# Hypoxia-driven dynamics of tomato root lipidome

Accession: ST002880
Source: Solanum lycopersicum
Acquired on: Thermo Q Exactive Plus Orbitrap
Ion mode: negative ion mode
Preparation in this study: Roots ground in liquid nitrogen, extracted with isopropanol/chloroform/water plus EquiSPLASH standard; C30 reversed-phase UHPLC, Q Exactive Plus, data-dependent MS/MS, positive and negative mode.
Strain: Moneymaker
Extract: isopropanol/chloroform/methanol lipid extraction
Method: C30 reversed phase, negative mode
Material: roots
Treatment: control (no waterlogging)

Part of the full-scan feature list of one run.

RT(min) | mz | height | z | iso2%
12.38 | 115.9228 | 7.4e4 | - | -
12.38 | 643.4398 | 7.4e4 | 1 | -
12.38 | 407.1691 | 7.3e4 | - | -
12.38 | 207.1385 | 7.2e4 | - | -
12.38 | 164.8945 | 7.1e4 | - | -
12.38 | 257.9086 | 6.6e4 | - | -
12.38 | 353.2125 | 6.3e4 | - | -
12.38 | 111.0074 | 5.7e4 | - | -
12.38 | 144.9285 | 5.6e4 | - | -
12.38 | 797.5348 | 5.5e4 | - | -
12.38 | 330.8571 | 5.2e4 | - | -
12.41 | 750.5074 | 2.6e5 | 1 | -
12.41 | 705.4716 | 2.1e5 | 1 | -
12.41 | 113.0227 | 1.4e5 | - | -
12.41 | 614.5002 | 1.3e5 | 1 | -
12.41 | 728.4789 | 1.3e5 | 1 | -
12.41 | 682.4879 | 1.2e5 | 1 | -
12.41 | 743.4871 | 1.0e5 | 1 | -
12.41 | 602.4825 | 7.4e4 | 1 | -
12.41 | 190.9205 | 6.7e4 | - | -
12.41 | 795.5017 | 5.7e4 | - | -
12.47 | 465.4315 | 6.4e4 | 1 | -
12.48 | 975.4912 | 7.1e4 | - | -
12.59 | 825.7908 | 6.0e4 | - | -
12.60 | 766.5426 | 9.9e4 | 1 | -
12.60 | 816.5319 | 5.1e4 | 1 | -
12.64 | 719.4877 | 2.0e5 | - | -
12.64 | 754.5038 | 8.8e4 | - | -
12.64 | 827.3322 | 6.4e4 | - | -
12.67 | 720.4909 | 9.9e4 | 1 | -
12.70 | 889.5305 | 1.3e5 | 1 | 13
12.72 | 935.5201 | 1.3e5 | 1 | -
12.72 | 947.5950 | 1.1e5 | 1 | -
12.72 | 112.9800 | 6.7e4 | - | -
12.74 | 791.5307 | 1.3e5 | 1 | 16
12.74 | 765.5158 | 8.2e4 | - | -
12.74 | 856.5257 | 8.2e4 | 1 | -
12.77 | 463.4159 | 1.0e5 | 1 | -
12.77 | 578.4194 | 9.4e4 | 1 | -
12.80 | 784.5138 | 5.0e5 | 1 | 13
